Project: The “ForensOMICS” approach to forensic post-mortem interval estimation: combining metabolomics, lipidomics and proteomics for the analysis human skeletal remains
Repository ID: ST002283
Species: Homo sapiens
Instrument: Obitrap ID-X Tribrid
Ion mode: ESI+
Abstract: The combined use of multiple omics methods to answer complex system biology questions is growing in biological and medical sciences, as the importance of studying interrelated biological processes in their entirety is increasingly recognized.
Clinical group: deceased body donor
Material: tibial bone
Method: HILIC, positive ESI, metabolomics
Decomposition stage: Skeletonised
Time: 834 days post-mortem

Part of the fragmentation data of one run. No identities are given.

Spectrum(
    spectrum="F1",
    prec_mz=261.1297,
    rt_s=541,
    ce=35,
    peaks=[(261.1299, 999), (176.8834, 101), (172.8469, 110), (106.9588, 122)]
)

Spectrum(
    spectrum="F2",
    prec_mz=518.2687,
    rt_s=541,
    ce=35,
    peaks=[(518.2682, 999), (345.7125, 112), (314.1673, 115), (81.0550, 102)]
)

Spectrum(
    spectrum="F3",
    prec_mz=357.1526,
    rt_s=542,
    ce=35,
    peaks=[(357.1531, 999), (296.9797, 383), (220.9339, 860), (196.0736, 364), (97.1135, 330), (90.9761, 904), (70.0649, 528)]
)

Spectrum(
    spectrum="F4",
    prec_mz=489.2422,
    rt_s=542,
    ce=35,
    peaks=[(489.2427, 999), (427.7664, 197), (282.1432, 190), (251.8815, 224), (226.9504, 530), (216.9216, 367), (160.1435, 198), (158.9634, 391), (90.9761, 745), (80.9474, 393)]
)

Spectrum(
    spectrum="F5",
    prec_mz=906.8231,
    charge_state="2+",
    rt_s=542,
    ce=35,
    peaks=[(702.8607, 41), (634.8741, 95), (566.8873, 176), (498.9000, 327), (430.9127, 566), (362.9255, 368), (294.9380, 84), (226.9506, 999), (158.9633, 235), (147.3543, 45)]
)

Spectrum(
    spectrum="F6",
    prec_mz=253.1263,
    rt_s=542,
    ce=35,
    peaks=[(253.1261, 999), (210.1141, 220), (184.8882, 750), (98.9835, 271), (73.0595, 187)]
)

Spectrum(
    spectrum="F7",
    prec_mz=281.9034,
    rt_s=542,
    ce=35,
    peaks=[(156.1251, 124), (125.0946, 112), (90.9761, 999)]
)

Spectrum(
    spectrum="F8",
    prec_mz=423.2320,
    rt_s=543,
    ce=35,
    peaks=[(423.2317, 999), (346.9789, 154), (323.8059, 130), (189.2191, 126), (164.9190, 131), (145.9095, 132), (96.9092, 122), (90.9762, 193), (82.9443, 176), (65.9792, 123)]
)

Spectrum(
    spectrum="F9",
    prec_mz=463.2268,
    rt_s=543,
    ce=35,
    peaks=[(463.2275, 999), (418.1688, 90), (306.1219, 105), (303.0128, 94), (130.0879, 86), (107.8480, 88), (84.9551, 72), (74.0355, 80)]
)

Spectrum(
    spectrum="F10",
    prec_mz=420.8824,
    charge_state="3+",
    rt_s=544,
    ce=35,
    peaks=[(1083.6173, 163), (1068.2562, 163), (960.9207, 166), (325.8727, 325), (258.8927, 146), (226.9502, 215), (216.9222, 358), (173.4664, 448), (173.4570, 999), (158.9634, 160)]
)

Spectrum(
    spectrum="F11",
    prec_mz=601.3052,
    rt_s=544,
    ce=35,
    peaks=[(601.3048, 999), (502.2357, 96), (445.2154, 190), (327.2867, 52), (248.3001, 52), (141.8618, 44), (107.9745, 54), (89.0592, 192)]
)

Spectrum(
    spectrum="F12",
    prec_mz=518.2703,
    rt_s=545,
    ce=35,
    peaks=[(518.2704, 999), (487.0645, 126), (463.1687, 136), (327.2568, 157), (230.7758, 130), (217.8699, 130), (184.1665, 152), (144.1343, 140)]
)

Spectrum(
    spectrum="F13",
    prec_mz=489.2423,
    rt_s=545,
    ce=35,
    peaks=[(489.2426, 999), (453.7146, 210), (357.7583, 213), (280.1420, 230), (243.7389, 212), (225.9701, 202), (224.7779, 216), (186.1969, 193), (90.9762, 244)]
)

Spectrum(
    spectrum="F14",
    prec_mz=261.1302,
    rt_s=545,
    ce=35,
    peaks=[(261.1295, 481), (250.8821, 267), (205.5172, 235), (175.5143, 216), (173.4634, 999), (155.2102, 241), (127.5759, 279), (85.4055, 250), (83.5176, 241), (80.6146, 226)]
)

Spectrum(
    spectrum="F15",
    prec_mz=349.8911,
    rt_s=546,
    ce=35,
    peaks=[(327.0739, 94), (247.1259, 131), (238.9828, 99), (182.0741, 91), (90.9761, 999), (66.0953, 92)]
)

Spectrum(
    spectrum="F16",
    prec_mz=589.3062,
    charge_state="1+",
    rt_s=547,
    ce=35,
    peaks=[(589.3055, 999), (522.2387, 70), (455.2180, 69), (405.4716, 80), (190.7936, 77), (161.8120, 69), (149.0044, 69), (139.0304, 69), (133.1459, 72), (128.8290, 68)]
)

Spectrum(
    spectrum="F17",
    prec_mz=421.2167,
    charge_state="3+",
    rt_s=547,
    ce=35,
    peaks=[(1023.6579, 49), (603.5822, 40), (421.2160, 999), (403.2068, 39), (217.7125, 32), (173.4581, 195), (173.0090, 26), (160.2415, 28), (149.4979, 28), (143.1605, 26)]
)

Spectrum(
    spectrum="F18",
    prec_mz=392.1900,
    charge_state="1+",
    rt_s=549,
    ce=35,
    peaks=[(392.1894, 999), (362.6537, 19), (333.1515, 56), (307.1370, 22), (279.1412, 23), (222.1204, 34), (139.1748, 14), (89.0591, 15)]
)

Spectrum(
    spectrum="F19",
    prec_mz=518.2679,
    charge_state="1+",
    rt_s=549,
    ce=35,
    peaks=[(518.2676, 999), (419.2000, 38), (406.1083, 28), (376.1947, 31), (362.1783, 65), (319.1722, 62), (315.9833, 27), (243.8406, 35), (97.8560, 32), (87.0437, 28)]
)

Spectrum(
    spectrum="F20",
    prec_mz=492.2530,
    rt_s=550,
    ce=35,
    peaks=[(492.2528, 999), (486.7181, 22), (474.2445, 31), (447.2310, 38), (437.9566, 21), (389.3785, 23), (385.2041, 22), (376.1948, 23), (294.8665, 21), (265.1249, 42)]
)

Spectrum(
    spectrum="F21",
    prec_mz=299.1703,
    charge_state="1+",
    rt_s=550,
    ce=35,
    peaks=[(285.9152, 368), (243.1444, 537), (223.0068, 337), (187.8551, 361), (168.0729, 362), (164.9199, 430), (131.0807, 986), (86.0596, 999), (70.0648, 612), (59.0600, 751)]
)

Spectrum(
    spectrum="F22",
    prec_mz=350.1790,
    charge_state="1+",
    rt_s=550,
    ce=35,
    peaks=[(350.1791, 999), (266.1584, 55), (224.9418, 54), (202.8803, 51), (98.0216, 47), (90.9761, 309)]
)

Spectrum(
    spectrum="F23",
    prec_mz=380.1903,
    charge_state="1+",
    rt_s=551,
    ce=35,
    peaks=[(380.1901, 999), (336.1634, 173), (279.1419, 783), (258.8412, 128), (196.8518, 117)]
)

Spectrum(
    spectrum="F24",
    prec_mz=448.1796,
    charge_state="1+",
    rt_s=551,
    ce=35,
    peaks=[(448.1790, 999), (444.2626, 20), (430.1696, 19), (312.7097, 24), (307.1362, 25), (303.9090, 19), (284.1569, 22), (250.1151, 60), (205.1912, 22), (102.8883, 22)]
)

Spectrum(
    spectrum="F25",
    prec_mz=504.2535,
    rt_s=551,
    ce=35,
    peaks=[(504.2530, 999), (469.2625, 39), (445.2165, 152), (335.8485, 35), (279.1426, 43), (277.1259, 112), (220.8949, 33), (220.1051, 46), (142.9603, 35), (131.1332, 37)]
)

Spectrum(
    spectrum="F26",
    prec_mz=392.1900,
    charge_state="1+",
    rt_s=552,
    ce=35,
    peaks=[(392.1902, 999), (349.9790, 41), (333.1517, 86), (279.1413, 45), (244.2844, 40), (228.2037, 34), (222.1205, 66), (73.0599, 39), (70.9338, 39), (66.0251, 36)]
)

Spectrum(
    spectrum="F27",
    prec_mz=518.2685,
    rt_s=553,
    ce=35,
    peaks=[(518.2679, 999), (514.1686, 183), (394.4202, 169), (256.7888, 182), (109.9544, 148), (89.0591, 169), (70.0145, 162)]
)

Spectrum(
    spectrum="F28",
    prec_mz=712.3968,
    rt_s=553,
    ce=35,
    peaks=[(712.4056, 999), (412.1622, 261), (321.7448, 267), (218.0964, 263), (169.1341, 366), (133.0861, 318), (118.1161, 267), (115.9153, 229), (89.0598, 481), (88.0698, 242)]
)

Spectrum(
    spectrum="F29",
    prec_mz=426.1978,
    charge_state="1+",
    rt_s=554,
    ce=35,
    peaks=[(411.3645, 124), (296.1216, 162), (242.1487, 127), (228.1333, 334), (138.1023, 118), (138.0950, 112), (85.9873, 128), (70.0647, 999)]
)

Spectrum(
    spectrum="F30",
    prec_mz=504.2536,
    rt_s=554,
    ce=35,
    peaks=[(504.2527, 999), (456.2698, 49), (445.2151, 58), (412.1941, 46), (360.1669, 44), (291.8587, 50), (277.1260, 62), (69.0815, 46)]
)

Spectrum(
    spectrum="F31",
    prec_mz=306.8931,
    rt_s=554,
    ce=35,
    peaks=[(219.1728, 932), (173.8482, 409), (171.1375, 491), (126.9068, 379), (113.8692, 523), (90.9761, 999), (85.0145, 403)]
)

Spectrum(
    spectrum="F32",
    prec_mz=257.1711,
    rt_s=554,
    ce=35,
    peaks=[(257.1706, 999), (198.1226, 373), (101.0704, 428), (96.0801, 752), (75.8784, 240), (70.0647, 587)]
)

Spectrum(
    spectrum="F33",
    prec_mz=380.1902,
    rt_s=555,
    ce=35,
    peaks=[(380.1894, 999), (340.0750, 270), (279.1436, 340), (74.0229, 259)]
)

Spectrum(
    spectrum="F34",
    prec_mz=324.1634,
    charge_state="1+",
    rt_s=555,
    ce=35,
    peaks=[(324.1631, 999), (112.8850, 44), (111.9856, 43), (87.0982, 42)]
)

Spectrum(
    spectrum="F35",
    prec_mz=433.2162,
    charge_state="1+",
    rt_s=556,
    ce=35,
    peaks=[(433.2155, 999), (415.2047, 16), (388.1944, 31), (336.1638, 25), (332.0091, 15), (265.1253, 21), (234.0827, 14), (208.1045, 26), (122.0782, 14), (89.0590, 15)]
)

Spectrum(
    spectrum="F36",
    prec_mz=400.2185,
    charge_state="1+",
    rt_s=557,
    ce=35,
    peaks=[(301.1490, 522), (244.1280, 571), (226.7472, 405), (127.0862, 452), (124.1003, 324), (106.1017, 333), (70.0647, 999)]
)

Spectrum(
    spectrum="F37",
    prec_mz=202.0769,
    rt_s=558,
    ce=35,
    peaks=[(202.0769, 999), (195.9381, 41), (158.9138, 31), (144.1015, 38), (116.9341, 35), (68.0491, 37), (65.0805, 32), (57.9389, 36)]
)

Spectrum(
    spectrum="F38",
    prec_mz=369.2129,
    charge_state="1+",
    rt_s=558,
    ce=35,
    peaks=[(288.7647, 397), (236.2611, 390), (173.0909, 494), (169.1326, 724), (164.8802, 487), (127.8595, 364), (123.8355, 360), (95.9256, 404), (70.0647, 999), (69.0143, 443)]
)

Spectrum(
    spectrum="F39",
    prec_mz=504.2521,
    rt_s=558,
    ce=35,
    peaks=[(504.2522, 999), (494.1732, 495), (472.0271, 575), (89.0594, 512)]
)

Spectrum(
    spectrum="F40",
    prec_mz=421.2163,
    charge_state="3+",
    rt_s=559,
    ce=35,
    peaks=[(619.3762, 42), (421.2159, 999), (383.5659, 37), (365.8656, 39), (362.1784, 76), (301.1512, 43), (216.9217, 65), (202.9762, 46), (173.4637, 108), (173.4546, 47)]
)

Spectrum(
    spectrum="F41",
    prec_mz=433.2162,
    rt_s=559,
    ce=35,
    peaks=[(433.2159, 999), (416.2567, 58), (234.2743, 46), (105.1392, 39), (89.0592, 46)]
)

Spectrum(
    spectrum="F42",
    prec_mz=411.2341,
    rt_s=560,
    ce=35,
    peaks=[(411.2350, 619), (288.1629, 330), (226.1172, 412), (196.1931, 321), (176.0991, 277), (164.0572, 340), (155.0811, 478), (126.9370, 375), (70.0648, 999)]
)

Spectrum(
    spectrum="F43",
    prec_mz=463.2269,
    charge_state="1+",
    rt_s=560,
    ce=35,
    peaks=[(463.2266, 999), (428.0976, 56), (415.6808, 53), (376.1947, 99), (364.1570, 54), (338.3704, 47), (314.8481, 54), (251.1857, 47), (165.0931, 50), (87.9249, 48)]
)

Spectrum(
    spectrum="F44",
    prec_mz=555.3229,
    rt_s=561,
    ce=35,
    peaks=[(555.3212, 999), (282.1454, 137), (237.8701, 125), (217.0386, 106), (138.0605, 129), (129.1017, 173)]
)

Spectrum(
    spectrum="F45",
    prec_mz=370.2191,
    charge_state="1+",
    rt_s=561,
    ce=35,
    peaks=[(370.2189, 980), (266.7371, 373), (227.1271, 825), (214.1496, 340), (165.0900, 555), (121.0641, 999), (100.0140, 326), (90.9762, 483), (85.1008, 321), (70.0648, 766)]
)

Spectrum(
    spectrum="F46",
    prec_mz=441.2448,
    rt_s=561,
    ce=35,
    peaks=[(441.2481, 999), (339.2018, 416), (335.9723, 334), (329.0077, 377), (289.0776, 366), (267.7895, 302), (159.0691, 359), (129.1015, 412), (89.8904, 312), (70.0648, 556)]
)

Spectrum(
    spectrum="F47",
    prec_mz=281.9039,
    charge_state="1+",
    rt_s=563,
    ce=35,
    peaks=[(264.4101, 262), (173.4579, 746), (109.3686, 239), (107.2994, 244), (90.9761, 999), (89.9192, 248), (83.3883, 228), (76.7302, 254), (59.6961, 239), (57.7330, 235)]
)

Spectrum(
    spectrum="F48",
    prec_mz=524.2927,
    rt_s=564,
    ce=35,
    peaks=[(524.2924, 999), (139.8570, 78), (99.8542, 75), (89.0590, 72), (70.0648, 187)]
)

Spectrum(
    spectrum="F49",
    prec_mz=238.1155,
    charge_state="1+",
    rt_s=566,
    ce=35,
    peaks=[(238.1154, 999), (229.8572, 199), (173.4618, 471), (147.3700, 248), (147.3589, 289), (147.3500, 367), (147.3402, 251), (112.3192, 179), (86.6908, 201), (80.8252, 182)]
)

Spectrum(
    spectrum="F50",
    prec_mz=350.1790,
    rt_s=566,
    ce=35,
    peaks=[(350.1795, 999), (323.0973, 75), (251.1101, 105), (237.1251, 77), (205.0581, 104), (110.9215, 79), (102.1184, 83), (90.9762, 535), (65.9039, 64)]
)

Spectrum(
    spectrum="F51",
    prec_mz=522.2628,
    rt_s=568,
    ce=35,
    peaks=[(522.2632, 999), (516.6667, 55), (478.2372, 154), (443.1990, 71), (425.8333, 79), (350.1783, 63), (268.7146, 53), (141.0560, 53), (119.0965, 47), (103.9659, 52)]
)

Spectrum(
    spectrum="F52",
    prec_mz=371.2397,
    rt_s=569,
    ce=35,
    peaks=[(363.1796, 125), (346.9813, 145), (315.3155, 126), (313.1842, 149), (280.0187, 126), (185.1276, 999), (179.0561, 122), (114.0398, 122), (106.9117, 139), (70.0647, 211)]
)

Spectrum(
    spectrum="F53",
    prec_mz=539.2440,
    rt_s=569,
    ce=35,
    peaks=[(513.9197, 892), (473.5096, 888), (374.3200, 999), (189.2094, 935)]
)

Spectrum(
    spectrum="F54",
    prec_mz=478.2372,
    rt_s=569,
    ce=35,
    peaks=[(478.2373, 999), (460.2291, 111), (278.8578, 101), (241.8418, 89), (167.8837, 91), (119.0839, 94), (113.0481, 91)]
)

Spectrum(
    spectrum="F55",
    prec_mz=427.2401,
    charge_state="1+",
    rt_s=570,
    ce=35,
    peaks=[(427.2402, 999), (267.0823, 60), (254.1598, 94), (237.1335, 122), (218.9159, 58), (205.0289, 64), (186.2286, 66), (70.0647, 313)]
)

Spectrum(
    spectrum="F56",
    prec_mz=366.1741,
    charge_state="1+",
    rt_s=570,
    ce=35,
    peaks=[(366.1744, 999), (356.4358, 84), (348.1628, 81), (320.0131, 72), (276.2732, 91), (239.9172, 64), (222.1197, 111), (91.0919, 62)]
)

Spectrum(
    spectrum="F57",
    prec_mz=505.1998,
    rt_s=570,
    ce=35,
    peaks=[(505.2007, 999), (369.7437, 60), (307.1365, 101), (281.9509, 65), (185.8192, 64), (146.1026, 69), (133.0851, 99), (89.0592, 131), (72.9960, 66), (69.0719, 59)]
)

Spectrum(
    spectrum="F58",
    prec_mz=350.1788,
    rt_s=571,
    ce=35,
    peaks=[(350.1806, 999), (305.8290, 132), (204.2533, 144), (181.7889, 157), (152.9657, 127), (151.0963, 170), (129.1733, 140), (90.9762, 681), (86.9689, 129), (65.0408, 126)]
)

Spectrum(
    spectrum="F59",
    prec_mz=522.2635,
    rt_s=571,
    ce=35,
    peaks=[(522.2632, 999), (478.2371, 146), (411.4292, 56), (376.0325, 45), (357.8460, 56), (323.7245, 55), (283.3214, 57), (248.8783, 58), (137.9319, 52), (83.8945, 50)]
)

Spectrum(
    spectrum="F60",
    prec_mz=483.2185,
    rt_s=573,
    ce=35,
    peaks=[(452.4349, 348), (187.1239, 332), (96.0076, 278), (90.9763, 343), (89.0592, 324), (70.0647, 999)]
)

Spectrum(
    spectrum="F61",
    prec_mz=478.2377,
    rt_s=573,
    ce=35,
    peaks=[(478.2368, 999), (355.0706, 239), (270.8618, 231), (86.0023, 264)]
)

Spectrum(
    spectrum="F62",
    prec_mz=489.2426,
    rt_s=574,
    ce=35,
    peaks=[(489.2415, 999), (390.1734, 59), (285.1549, 36), (277.1268, 31), (226.9504, 57), (216.9214, 70), (183.0256, 28), (158.9631, 40), (90.9761, 50), (80.9473, 44)]
)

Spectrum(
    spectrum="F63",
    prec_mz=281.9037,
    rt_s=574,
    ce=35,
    peaks=[(266.2336, 305), (210.7882, 271), (152.1485, 273), (90.9761, 999)]
)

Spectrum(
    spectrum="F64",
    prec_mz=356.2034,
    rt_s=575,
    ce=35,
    peaks=[(356.2025, 999), (336.6676, 482), (220.9332, 843), (159.9633, 518), (146.9515, 510), (135.8181, 484), (90.9760, 640), (88.8633, 490), (70.9850, 582), (70.0647, 744)]
)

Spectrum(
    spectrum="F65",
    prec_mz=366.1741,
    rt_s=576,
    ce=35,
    peaks=[(366.1754, 999), (282.0059, 219), (230.0373, 213), (208.7653, 218), (143.9905, 235)]
)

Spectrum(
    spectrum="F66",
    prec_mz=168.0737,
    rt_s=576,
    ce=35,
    peaks=[(168.0732, 999), (85.0351, 720), (84.9593, 858)]
)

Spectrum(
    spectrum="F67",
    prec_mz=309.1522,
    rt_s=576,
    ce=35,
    peaks=[(309.1523, 999), (157.8423, 125), (124.9624, 121), (114.9960, 107), (59.0488, 487)]
)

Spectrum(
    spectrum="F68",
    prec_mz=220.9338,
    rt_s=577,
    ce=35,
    peaks=[(209.8335, 180), (200.0238, 175), (177.0092, 201), (139.0798, 171), (109.9779, 163), (109.0337, 162), (90.9760, 999), (76.9123, 169), (61.0449, 155)]
)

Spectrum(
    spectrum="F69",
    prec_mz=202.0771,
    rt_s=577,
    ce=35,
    peaks=[(202.0768, 999), (173.4648, 51), (173.4571, 77), (89.6295, 34), (84.5068, 31), (83.7650, 30), (71.2052, 29), (60.2688, 32), (57.5333, 36), (53.6373, 31)]
)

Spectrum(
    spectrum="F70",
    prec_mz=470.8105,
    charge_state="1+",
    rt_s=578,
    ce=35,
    peaks=[(447.6743, 999), (102.8693, 805), (68.0493, 858)]
)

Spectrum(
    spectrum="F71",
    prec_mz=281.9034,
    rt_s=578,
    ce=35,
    peaks=[(249.7563, 331), (149.1081, 267), (114.1439, 306), (91.9038, 306), (90.9761, 999), (72.0464, 321)]
)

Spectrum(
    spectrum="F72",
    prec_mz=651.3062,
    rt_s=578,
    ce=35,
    peaks=[(477.3226, 587), (466.1903, 999), (453.2451, 919), (439.3665, 632), (256.2746, 595), (220.1829, 679), (181.0591, 803), (162.0807, 568), (89.0594, 899)]
)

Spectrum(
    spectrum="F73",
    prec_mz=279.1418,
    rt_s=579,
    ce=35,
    peaks=[(279.1415, 781), (249.3067, 46), (219.0559, 999), (203.9905, 63), (201.0454, 211), (173.0508, 108), (149.0225, 347), (57.0694, 63)]
)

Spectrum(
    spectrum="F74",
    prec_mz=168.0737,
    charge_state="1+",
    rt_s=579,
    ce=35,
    peaks=[(168.0739, 999), (84.9595, 420), (58.9661, 375), (57.8992, 402)]
)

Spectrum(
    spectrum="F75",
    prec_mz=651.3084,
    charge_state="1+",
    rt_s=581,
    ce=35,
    peaks=[(633.3017, 748), (466.1919, 999), (455.9462, 534), (453.2448, 659), (409.1714, 567), (296.1219, 726), (268.1285, 443), (217.8057, 520), (165.9726, 400), (155.0807, 470)]
)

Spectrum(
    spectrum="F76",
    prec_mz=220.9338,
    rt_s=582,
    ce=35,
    peaks=[(173.4645, 348), (173.4566, 379), (162.3418, 190), (118.6855, 189), (95.1589, 192), (94.3733, 185), (90.9761, 999), (75.8184, 180), (70.7930, 187), (68.5671, 200)]
)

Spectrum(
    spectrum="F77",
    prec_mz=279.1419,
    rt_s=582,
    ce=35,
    peaks=[(279.1412, 165), (219.0559, 999), (201.0454, 171), (173.0505, 60), (149.0226, 286), (123.9884, 42), (106.9891, 40), (102.8708, 43), (72.9157, 48), (67.0538, 41)]
)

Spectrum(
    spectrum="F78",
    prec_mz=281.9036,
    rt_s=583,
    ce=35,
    peaks=[(279.8448, 408), (214.0479, 418), (145.1347, 355), (137.9832, 394), (90.9761, 999), (67.0539, 352)]
)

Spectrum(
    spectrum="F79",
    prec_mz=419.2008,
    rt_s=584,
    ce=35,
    peaks=[(419.2025, 999), (299.9572, 72), (194.0881, 71), (187.1804, 69), (168.9866, 78), (157.9481, 69), (149.0227, 230), (145.9460, 77), (71.0851, 103)]
)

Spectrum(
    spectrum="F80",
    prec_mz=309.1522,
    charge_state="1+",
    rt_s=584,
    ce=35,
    peaks=[(274.3186, 912), (105.1113, 775), (85.9457, 745), (74.8867, 819), (69.9040, 856), (59.0488, 999)]
)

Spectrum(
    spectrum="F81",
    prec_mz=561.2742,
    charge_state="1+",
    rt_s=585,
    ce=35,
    peaks=[(561.2744, 999), (558.5517, 27), (433.2150, 22), (348.1628, 46), (288.9203, 45), (261.0023, 21), (210.2094, 20)]
)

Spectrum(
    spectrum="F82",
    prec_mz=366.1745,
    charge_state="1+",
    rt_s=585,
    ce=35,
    peaks=[(366.1742, 999), (331.0049, 136), (265.2506, 128), (265.1264, 697), (216.0840, 140), (158.1012, 115), (122.0138, 118)]
)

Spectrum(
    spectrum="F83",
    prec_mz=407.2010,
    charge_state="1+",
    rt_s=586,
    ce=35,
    peaks=[(407.2003, 999), (362.1788, 47), (348.0118, 20), (265.1258, 30), (208.1048, 29), (190.9864, 21), (161.8603, 21), (135.9461, 24), (116.9846, 21), (76.9094, 22)]
)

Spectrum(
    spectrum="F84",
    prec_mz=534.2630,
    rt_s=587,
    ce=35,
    peaks=[(534.2632, 999), (451.0930, 60), (394.3659, 54), (372.6538, 53), (306.1862, 59), (269.9735, 60), (169.1637, 56), (133.0858, 63), (131.9034, 50), (89.0592, 91)]
)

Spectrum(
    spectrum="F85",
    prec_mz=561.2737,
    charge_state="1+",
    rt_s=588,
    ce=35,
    peaks=[(561.2745, 999), (537.3591, 41), (319.2097, 37), (291.1414, 63), (288.9207, 45), (225.1654, 38), (116.0509, 39), (114.8744, 38), (99.8960, 43), (88.0878, 46)]
)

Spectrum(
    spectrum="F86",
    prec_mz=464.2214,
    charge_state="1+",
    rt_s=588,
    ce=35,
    peaks=[(464.2224, 999), (264.7081, 55), (206.1732, 58), (146.0933, 66), (102.8810, 46), (71.0851, 56)]
)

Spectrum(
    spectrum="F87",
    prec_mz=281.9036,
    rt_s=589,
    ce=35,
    peaks=[(240.9563, 240), (177.5858, 230), (173.4599, 962), (159.7079, 292), (106.2415, 242), (104.3179, 268), (90.9762, 999), (81.0965, 249), (64.3187, 244), (59.8839, 248)]
)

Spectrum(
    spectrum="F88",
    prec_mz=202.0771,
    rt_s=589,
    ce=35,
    peaks=[(202.0769, 999), (168.0643, 50), (129.8931, 40), (70.0647, 42), (61.9861, 36)]
)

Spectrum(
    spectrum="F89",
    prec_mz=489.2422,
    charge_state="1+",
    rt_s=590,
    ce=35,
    peaks=[(489.2422, 999), (390.1748, 107), (329.9764, 34), (309.1291, 36), (299.9523, 39), (216.9213, 49), (216.0875, 34), (180.7849, 40), (120.9533, 37), (99.1159, 35)]
)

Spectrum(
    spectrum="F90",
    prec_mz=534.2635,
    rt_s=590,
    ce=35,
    peaks=[(534.2629, 999), (483.9023, 136), (438.8834, 122), (327.0646, 109), (312.2916, 123), (249.2778, 112), (174.9697, 152), (133.0849, 130), (120.8765, 117), (89.0594, 149)]
)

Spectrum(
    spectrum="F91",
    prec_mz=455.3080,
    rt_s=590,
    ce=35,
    peaks=[(455.3083, 999), (358.3450, 187), (234.7850, 182), (215.9908, 211), (178.1429, 182), (167.9178, 158), (133.1555, 163), (70.0646, 525)]
)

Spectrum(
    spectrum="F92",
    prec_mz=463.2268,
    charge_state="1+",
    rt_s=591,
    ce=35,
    peaks=[(399.3691, 708), (359.9403, 687), (276.8068, 603), (89.0593, 999), (80.0819, 673)]
)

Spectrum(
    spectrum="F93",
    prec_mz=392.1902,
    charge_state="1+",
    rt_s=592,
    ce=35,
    peaks=[(392.1896, 999), (321.1165, 46), (293.1206, 137), (264.1304, 57), (190.2149, 34), (160.8580, 36), (160.1279, 32), (153.8422, 32), (147.8720, 29)]
)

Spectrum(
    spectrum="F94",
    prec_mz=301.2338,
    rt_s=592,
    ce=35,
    peaks=[(301.2335, 999), (213.1386, 149), (164.9196, 273), (128.0891, 159), (127.0861, 195), (114.1021, 225), (86.0960, 445), (72.0803, 174), (71.0682, 153), (70.0647, 367)]
)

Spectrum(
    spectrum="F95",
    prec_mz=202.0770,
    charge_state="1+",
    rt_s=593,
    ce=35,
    peaks=[(202.0767, 999), (102.0907, 32), (75.0196, 27), (73.9609, 28), (61.9517, 27), (60.0532, 26), (59.0597, 30)]
)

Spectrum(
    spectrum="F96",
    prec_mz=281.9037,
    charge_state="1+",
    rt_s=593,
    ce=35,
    peaks=[(90.9761, 999), (80.0802, 334), (77.0017, 333), (64.0364, 273), (63.0020, 316)]
)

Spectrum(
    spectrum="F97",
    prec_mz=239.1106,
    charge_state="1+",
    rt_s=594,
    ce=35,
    peaks=[(239.1104, 999), (133.0854, 139), (120.9765, 93), (89.0592, 391)]
)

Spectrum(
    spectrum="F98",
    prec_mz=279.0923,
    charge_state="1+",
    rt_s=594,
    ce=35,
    peaks=[(123.9498, 999), (118.0759, 970), (115.9481, 838), (87.9232, 861)]
)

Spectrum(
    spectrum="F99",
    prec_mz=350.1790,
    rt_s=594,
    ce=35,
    peaks=[(350.1801, 999), (281.1031, 160), (234.7808, 152), (130.0358, 166), (104.0709, 187), (90.9761, 673), (89.0469, 153), (78.9057, 183)]
)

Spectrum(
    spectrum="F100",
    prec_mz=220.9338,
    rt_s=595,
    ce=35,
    peaks=[(173.4636, 747), (147.3802, 531), (147.3703, 515), (147.3613, 764), (147.3516, 447), (147.3419, 349), (138.5549, 348), (90.9760, 999), (73.5299, 358), (54.4537, 360)]
)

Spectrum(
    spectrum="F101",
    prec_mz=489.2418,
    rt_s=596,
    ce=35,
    peaks=[(489.2419, 999), (390.1747, 116), (361.1836, 54), (332.7912, 36), (256.0296, 40), (105.8704, 30), (80.8754, 41)]
)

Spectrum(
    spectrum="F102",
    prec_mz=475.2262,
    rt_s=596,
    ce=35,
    peaks=[(475.2267, 999), (354.7556, 38), (304.9527, 33), (207.8687, 42), (195.8860, 37), (125.8332, 34), (124.1559, 34), (87.9439, 32), (85.9932, 34)]
)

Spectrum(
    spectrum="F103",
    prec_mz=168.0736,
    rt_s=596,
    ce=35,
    peaks=[(168.0735, 999), (92.9447, 106), (84.9593, 228), (58.9025, 118), (52.9735, 129), (52.9459, 97)]
)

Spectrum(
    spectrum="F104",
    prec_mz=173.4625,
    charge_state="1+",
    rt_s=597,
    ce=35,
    peaks=[(159.0094, 721), (67.9834, 833), (55.0101, 999), (50.9981, 797)]
)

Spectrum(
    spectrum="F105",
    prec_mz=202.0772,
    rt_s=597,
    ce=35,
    peaks=[(202.0768, 999), (109.9842, 29), (66.0348, 26), (54.9273, 40)]
)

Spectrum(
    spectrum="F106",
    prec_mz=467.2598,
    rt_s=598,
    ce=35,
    peaks=[(418.4177, 946), (290.2948, 767), (220.2547, 817), (166.0833, 988), (70.0647, 999)]
)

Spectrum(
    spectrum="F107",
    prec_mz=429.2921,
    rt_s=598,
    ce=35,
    peaks=[(429.2928, 999), (197.2089, 169), (129.0650, 243), (115.0862, 161), (112.0862, 152), (86.0598, 153), (70.0648, 238)]
)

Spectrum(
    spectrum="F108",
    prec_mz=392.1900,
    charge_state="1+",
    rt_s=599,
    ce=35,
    peaks=[(392.1895, 999), (307.1369, 34), (299.9622, 30), (292.9591, 30), (269.8267, 30), (222.1209, 58), (105.0177, 26)]
)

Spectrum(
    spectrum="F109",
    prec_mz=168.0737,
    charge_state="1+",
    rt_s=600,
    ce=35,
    peaks=[(168.0735, 999), (84.9593, 543), (76.9405, 219), (74.0052, 211), (57.9383, 218)]
)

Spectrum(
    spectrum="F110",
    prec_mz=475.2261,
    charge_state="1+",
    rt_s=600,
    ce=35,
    peaks=[(475.2264, 999), (410.7519, 25), (378.1747, 25), (285.3256, 24), (275.1118, 23), (197.9400, 27)]
)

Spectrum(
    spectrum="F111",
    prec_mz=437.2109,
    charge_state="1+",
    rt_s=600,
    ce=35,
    peaks=[(437.2104, 999), (428.8492, 82), (317.9503, 76), (255.8108, 83), (139.0190, 64)]
)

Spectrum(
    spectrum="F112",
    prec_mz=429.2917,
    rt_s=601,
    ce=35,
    peaks=[(429.2917, 999), (396.2990, 172), (365.4389, 183), (356.9753, 223), (252.7700, 203), (143.1536, 185), (137.1038, 184), (101.0707, 244), (70.0648, 242), (65.0799, 196)]
)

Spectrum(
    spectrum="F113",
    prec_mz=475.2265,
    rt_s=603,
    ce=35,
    peaks=[(475.2265, 999), (426.7749, 72), (125.1051, 53), (96.0308, 58), (83.9945, 65)]
)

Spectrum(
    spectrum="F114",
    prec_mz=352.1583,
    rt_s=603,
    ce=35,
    peaks=[(352.1586, 999), (345.2430, 145), (320.3019, 136), (211.0724, 143), (203.1755, 153), (178.2176, 140), (77.9000, 137)]
)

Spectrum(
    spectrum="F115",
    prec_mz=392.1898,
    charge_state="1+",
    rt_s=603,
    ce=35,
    peaks=[(392.1900, 999), (300.7508, 48), (264.1306, 87), (232.2787, 46), (228.1778, 52), (226.1709, 48), (195.2205, 52), (64.9840, 47)]
)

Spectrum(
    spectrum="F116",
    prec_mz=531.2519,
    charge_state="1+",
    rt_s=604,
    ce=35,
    peaks=[(531.2520, 999), (432.1838, 102), (404.2784, 22), (361.1839, 34), (326.6582, 18), (262.1143, 22), (187.0096, 19), (185.1573, 25), (165.1697, 19), (139.1591, 19)]
)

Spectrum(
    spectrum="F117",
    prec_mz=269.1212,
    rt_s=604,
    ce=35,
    peaks=[(269.1208, 999), (223.8710, 166), (148.9893, 158), (147.0607, 161), (67.0390, 181)]
)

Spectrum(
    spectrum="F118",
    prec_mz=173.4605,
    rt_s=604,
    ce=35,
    peaks=[(125.4684, 909), (104.8987, 721), (104.7070, 740), (97.4004, 999), (74.4568, 805), (70.3265, 833), (55.1477, 842), (55.0489, 777)]
)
